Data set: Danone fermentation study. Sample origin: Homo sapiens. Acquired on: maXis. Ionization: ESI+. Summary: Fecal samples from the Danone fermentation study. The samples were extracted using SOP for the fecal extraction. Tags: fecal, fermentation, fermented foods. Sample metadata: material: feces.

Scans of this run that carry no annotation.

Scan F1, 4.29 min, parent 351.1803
strong (>30%): 351.1759 349.2014
medium (5-30%): 349.0561 97.0676 287.2022 177.0857 332.2418 251.1300 149.1207 223.9773 121.1003 187.0706 253.1106 259.2136 349.1680 186.1032 190.1410 170.9690 149.0981 297.0833 111.1181 315.1629 133.0967 135.0802 246.1172 265.0473 305.1914 311.1841

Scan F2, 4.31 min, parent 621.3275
strong (>30%): 589.3022 590.2985 464.2182
medium (5-30%): 337.1059 299.1418 618.3425 465.2196 466.2258 619.3362 333.1846 167.1090 245.1306 307.1533 346.1926 335.1855 406.2141 621.3308 208.1283 338.1040 97.9451 353.2261 365.1963 583.3356 592.3279 392.1999 152.1055 226.9795 320.1605

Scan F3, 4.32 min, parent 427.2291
strong (>30%): 427.2288
medium (5-30%): 425.2199 411.2324 105.0685 424.9193 425.1354 203.1431 227.1113 283.0380 249.1456 173.1159 261.0412 378.1637 407.2817 227.1407 282.0763 375.1649 424.1839 131.0842 133.1009 239.1249 412.2552 177.0078 177.0856 297.0414 409.2595 409.6829 101.0581

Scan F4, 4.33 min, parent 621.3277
strong (>30%): 589.3012 464.2185 590.3077 465.2169
medium (5-30%): 299.1401 337.1035 591.3022 346.1914 619.3148 466.2361 137.0986 348.2082 421.2307 619.3789 619.3516 301.1528 367.2188 329.1691 333.1903 307.1520 271.1179 451.2004 231.1317 266.9305 123.0430 393.1962 454.7872 97.0649

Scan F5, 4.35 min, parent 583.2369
strong (>30%): 583.2411 581.3683
medium (5-30%): 580.3537 267.1517 463.1935 165.0934 580.2820 581.2727 523.2193 241.1034 257.1071 403.1733 563.2928 304.1555 366.1476 242.0845 201.1315 267.1116 367.1498 276.2080 522.2650 133.1056 331.1519 556.1091 116.0600 125.1015 132.0872 279.1611

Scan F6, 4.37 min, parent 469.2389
strong (>30%): 469.2402 467.2387
medium (5-30%): 261.1062 174.0952 180.1059 121.1009 451.3050 453.2708 467.3065 414.3035 451.1160 317.0519 168.0625 255.2074 336.1684 421.2666 85.0671 337.1071 436.3088 149.1339 229.1094 315.0392 344.1111 206.0755 221.0923 291.1882 123.0792 187.1495

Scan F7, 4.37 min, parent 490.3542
strong (>30%): 490.3577 430.3310 233.0798 273.2226
medium (5-30%): 488.3230 428.3125 431.3334 255.2139 161.1320 227.1283 135.0821 335.1539 327.2178 120.0944 476.2285 274.2307 487.2757 271.2024 145.1045 412.3131 256.2149 245.1330 472.3219 410.3028 473.3361 482.4966 181.1273 333.1698

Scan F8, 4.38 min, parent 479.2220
strong (>30%): 479.2240
medium (5-30%): 477.2861 263.0747 180.0661 477.2529 165.0698 247.2133 97.1023 383.1649 123.0413 476.2446 188.0347 189.1189 221.1148 452.3815 177.1301 184.9850 151.0457 181.1012 321.1037 410.1667 149.1296 225.1584 253.1342 279.1362 471.8674 295.1931 362.2466

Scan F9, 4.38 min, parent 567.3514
strong (>30%): 180.1020 565.3762
medium (5-30%): 305.1895 567.3486 181.1063 565.2697 312.1342 125.0955 121.0643 564.3627 123.0415 414.3022 212.0786 119.0464 495.3294 236.7939 464.1048 515.2768 547.3571 553.2354 147.1222 259.1677 305.2643 399.1234 81.0678 149.1320 223.0839 301.1720

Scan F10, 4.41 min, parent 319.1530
strong (>30%): 319.1502
medium (5-30%): 101.0555 149.0597 317.1520 170.9682 210.0661 173.0538 285.0818 151.0653 236.1103 137.0951 167.0723 254.1622 105.0697 135.1170 137.0585 209.1828 225.1584 273.1402 232.0776 111.0452 143.0663 241.1218 97.1001 124.0763 293.1897 93.0649 230.1923

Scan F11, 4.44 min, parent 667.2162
strong (>30%): 353.0995 337.1041
medium (5-30%): 354.1031 338.1099
weak (<5%): 339.1179 337.2009 367.2200 665.3595 355.0957 432.1594 349.1791 125.0955 354.2010 307.1903 629.0347 337.1726 353.2368 477.3875 475.2660 662.3740 333.1730 343.1691 411.1969 479.0868 626.1742 658.0765 201.1299 211.1564

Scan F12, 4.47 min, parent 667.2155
strong (>30%): 353.1005 337.1048
medium (5-30%): 354.1013 338.1083 665.3657 665.4237 335.1825 339.1870
weak (<5%): 665.3235 351.1834 229.0772 271.1359 357.0907 366.0902 337.1991 353.2296 566.3798 533.7198 664.9017 143.1028 351.2116 343.1371 395.7426 665.2888 151.0374 167.1114 297.0924 393.1269

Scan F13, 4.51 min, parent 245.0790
strong (>30%): 245.0812
medium (5-30%): 227.1152 100.9022 151.0530 186.0665 97.1044 233.1238 211.0079 221.0732 233.0960 151.0176 233.8267 177.0665 179.0042 150.0655 107.0475
weak (<5%): 90.0617 155.1100 217.0695 125.0934 174.0939 201.0646 234.1122 199.1729 150.9787 199.0595

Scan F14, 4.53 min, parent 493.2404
strong (>30%): 493.2399
medium (5-30%): 249.1095 491.2909 490.3163 491.2597 491.2188 455.2075
weak (<5%): 305.1357 143.1038 478.2345 337.1139 211.0916 271.0531 455.3152 209.1285 263.0315 490.2471 227.1157 455.1711 193.9335 334.1144 253.8132 491.3268 307.1295 327.6627 393.1079 411.1825 474.3213

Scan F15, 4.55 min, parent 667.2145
strong (>30%): 337.1039 353.0987
medium (5-30%): 335.1827 338.1051 354.1041 335.0917 609.2472
weak (<5%): 336.2177 336.1850 335.2212 664.3623 335.1502 665.3157 437.2126 458.8015 665.3477 245.9912 339.0995 351.1589 369.1477 337.2130 455.0732 339.2239 168.0762 293.0670 293.8306 353.2308 315.0570

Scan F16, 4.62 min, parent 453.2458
strong (>30%): 453.2456
medium (5-30%): 451.2695 451.2223 177.1265 259.1434 242.1173 437.0726 334.0973 396.2021 322.1606 451.3102 227.1246
weak (<5%): 179.0824 243.1809 450.3375 124.1200 135.0889 149.0654 154.9138 160.0773 419.2618 435.2174 265.1303 405.2153 210.1121 350.1131 193.1179 190.1428

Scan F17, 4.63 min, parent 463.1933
strong (>30%): 463.1957
medium (5-30%): 347.1082 461.2857 109.1021 167.1157 241.0733 447.2556 131.0908 273.1921 332.1465 418.8274 405.2651 101.0247 111.0451 352.1317 439.1134 461.1970 129.0688 242.0502 163.0744 209.0508 372.2112
weak (<5%): 159.1146 203.0948 229.1400 331.1388 460.2468 218.1165

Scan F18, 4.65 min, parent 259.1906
strong (>30%): 259.1943 123.0788 201.0461 81.0697 156.0809 185.0484 213.0940 109.0991 223.1748 129.0669 121.0655 240.2732 251.0595 143.0889 147.1091 149.0558
medium (5-30%): 182.0868

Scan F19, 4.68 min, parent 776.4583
strong (>30%): 484.2812 180.1023 359.1977
medium (5-30%): 485.2892 305.1867 755.4103 487.2770 774.3301 497.1805 260.1833 265.1460 303.1667 447.2206 337.0991 402.2050 319.1530 737.2470 401.2523 123.1189 285.1906 171.0581 460.2849 246.1604 550.1154 126.0899 485.1470 491.3040 178.0689

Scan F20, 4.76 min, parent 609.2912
strong (>30%): 609.2898
medium (5-30%): 607.3395 365.1358 607.2886 227.1354 295.1510 337.1062 209.0807
weak (<5%): 293.1748 435.1948 571.3041 293.1441 371.2036 243.1190 398.2334 163.1059 263.1586 386.1473 357.2004 413.2443 449.2189 543.3174 267.1649 317.0726 265.1592 360.1148 607.2335 213.1128

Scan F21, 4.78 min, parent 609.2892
strong (>30%): 609.2888
medium (5-30%): 267.1535 607.3146 607.3875 606.3453 423.1938 227.1291 341.1367 365.1383 375.2245 271.1542 386.1546 437.2582 368.1496 173.0610 337.1967 424.2066 367.3938 453.2227 151.0405 477.3028 591.7296 123.0399 243.2879 247.0731 295.1945 501.2274 565.3738

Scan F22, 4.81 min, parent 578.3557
strong (>30%): 337.1050 575.3162 338.1111 461.2532 267.1568
medium (5-30%): 245.1394 561.3219 543.3235 575.3591 560.2850 401.2224 576.3177 365.2107 373.2231 387.2253 366.1355 249.1169 435.2572 541.2879 196.1057 261.1078 353.1322 282.2753 327.1994 234.1019 133.9151 289.1377 544.3052

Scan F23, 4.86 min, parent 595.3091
strong (>30%): 595.3038 593.3240
medium (5-30%): 337.1057 592.3226 409.2184 209.0818 369.1831 279.1545 592.4099 579.3157 435.2204 227.1298 84.0960 565.2885 577.3329 405.2564 280.1599 408.2084 500.2588 573.2364 233.1707 548.2882 126.0543 313.1226 335.2255 436.1974 246.0725 255.1241

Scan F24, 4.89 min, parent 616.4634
strong (>30%): 613.3229 616.4547 117.0901 599.4338 175.1369 263.0641 597.3436 303.1124 125.0980
medium (5-30%): 547.2826 307.1608 247.1184 205.1723 337.1068 177.1216 242.9973 405.2007 454.6887 614.3619 245.0585 285.0418 581.3059 110.1063 369.1794 363.1315 601.2964 279.0749 383.1866

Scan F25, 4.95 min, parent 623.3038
strong (>30%): 623.3031
medium (5-30%): 621.4165 435.1992 209.0819
weak (<5%): 337.1070 307.1854 620.3732 233.0835 437.2402 436.2086 279.2026 123.0834 338.1079 413.2130 462.2021 620.3088 197.1194 210.0786 141.0556 550.7520 437.2095 447.2447 541.2802 609.3390 159.1138 209.1164 250.1028 379.1911

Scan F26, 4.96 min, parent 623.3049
strong (>30%): 623.3063
medium (5-30%): 621.4180 435.2006 307.1883 621.2979 621.3589
weak (<5%): 209.0769 437.2185 189.1119 227.1246 215.0565 337.1206 245.1369 187.0996 283.1487 210.0816 197.1619 444.3214 216.9967 335.1822 365.1334 558.2590 123.0637 227.0653 243.1213 292.2016 593.3939 620.4254

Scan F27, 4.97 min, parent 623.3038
strong (>30%): 623.3031 621.4191
medium (5-30%): 337.0968 621.3041 308.1943 379.1108 359.1765 191.9702 404.1136 438.2166 573.9946 307.1901 620.3941 209.0781 363.1574 423.0574 435.1972 620.3304 139.0733 167.0701 566.6741 222.0856 227.1250 110.0715 231.0177 336.2343 589.3482 126.0974

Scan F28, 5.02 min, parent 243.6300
strong (>30%): 228.9866 232.1226 129.0920 154.9980 225.1314 85.1011 83.0787 189.1645 241.0811 131.9774 234.0834 141.0965 197.1560 201.0936 149.0619 178.1513 139.0773 147.1176 198.1901 201.1203 97.0646 195.0810

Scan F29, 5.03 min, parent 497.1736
strong (>30%): 497.1789
medium (5-30%): 277.0728 495.2882 494.3547 129.0516 375.1454 99.0784 443.3349 309.1810 153.0907
weak (<5%): 107.0906 303.1682 477.3193 277.0404 147.0812 299.2079 157.1089 179.0710 285.0527 235.1347 167.1079 253.1429 114.1015 265.1490 300.1319 381.1056 343.1487 95.0871

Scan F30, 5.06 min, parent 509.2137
strong (>30%): 509.2130
medium (5-30%): 507.2888 133.0991 337.1130
weak (<5%): 409.3469 495.2725 217.1576 295.2654 150.1037 189.1230 507.3283 458.1216 273.1170 185.1017 185.1172 349.2446 203.0963 208.0934 419.1887 491.3303 493.3148 111.1152 277.2138 182.1152 207.1042 271.1212 465.1775 87.0435
